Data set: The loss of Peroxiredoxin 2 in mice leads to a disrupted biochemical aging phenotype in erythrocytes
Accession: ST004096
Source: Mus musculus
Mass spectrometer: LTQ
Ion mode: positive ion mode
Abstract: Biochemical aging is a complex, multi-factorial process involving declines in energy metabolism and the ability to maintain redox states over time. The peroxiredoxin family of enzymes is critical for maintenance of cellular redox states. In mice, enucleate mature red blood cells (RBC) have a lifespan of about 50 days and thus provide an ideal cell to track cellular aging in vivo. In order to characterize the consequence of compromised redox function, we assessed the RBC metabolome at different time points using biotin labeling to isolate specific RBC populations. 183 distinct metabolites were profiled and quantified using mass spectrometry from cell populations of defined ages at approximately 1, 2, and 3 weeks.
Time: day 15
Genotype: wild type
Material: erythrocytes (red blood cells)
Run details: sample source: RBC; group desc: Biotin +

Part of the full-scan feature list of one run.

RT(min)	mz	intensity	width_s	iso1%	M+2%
0.54	151.0	1.8e5	4	-	-
0.55	105.0	1.1e5	4	14	-
0.57	147.1	2.1e5	2	13	-
0.61	446.7	1.2e5	4	-	-
0.62	598.6	1.1e5	4	-	-
0.62	462.7	2.3e5	4	12	19
0.62	530.7	1.6e5	4	-	-
0.62	698.5	1.4e5	3	19	-
0.62	417.3	9.2e4	5	-	-
0.63	494.6	1.9e5	3	-	-
0.63	168.3	1.0e5	4	-	-
0.64	107.0	1.0e6	4	3	9
0.64	190.8	8.2e5	4	5	15
0.64	123.0	5.5e5	4	-	-
0.64	258.9	4.2e5	4	6	19
0.64	242.9	4.1e5	4	5	11
0.64	326.8	3.9e5	4	7	15
0.64	168.8	3.8e5	4	-	-
0.64	152.9	3.3e5	4	5	11
0.64	310.8	3.1e5	4	6	10
0.64	342.7	2.7e5	3	10	27
0.64	478.7	2.6e5	4	16	27
0.64	274.9	2.4e5	3	5	-
0.64	410.7	2.2e5	4	11	25
0.64	207.0	2.2e5	3	10	21
0.64	614.6	2.1e5	3	14	25
0.64	546.6	2.0e5	3	19	-
0.64	630.5	1.7e5	3	26	-
0.64	562.6	1.5e5	3	23	-
0.64	378.7	1.4e5	5	-	-
0.64	682.6	1.4e5	4	21	24
0.64	666.6	1.2e5	4	18	-
0.64	766.5	1.2e5	3	-	-
0.64	426.7	1.2e5	3	12	-
0.64	358.8	1.1e5	3	-	-
0.64	714.5	1.1e5	3	40	-
0.64	646.5	9.9e4	3	19	-
0.64	189.2	1.5e6	2	-	-
0.64	175.0	7.0e5	4	6	-
0.64	159.0	2.8e5	5	4	6
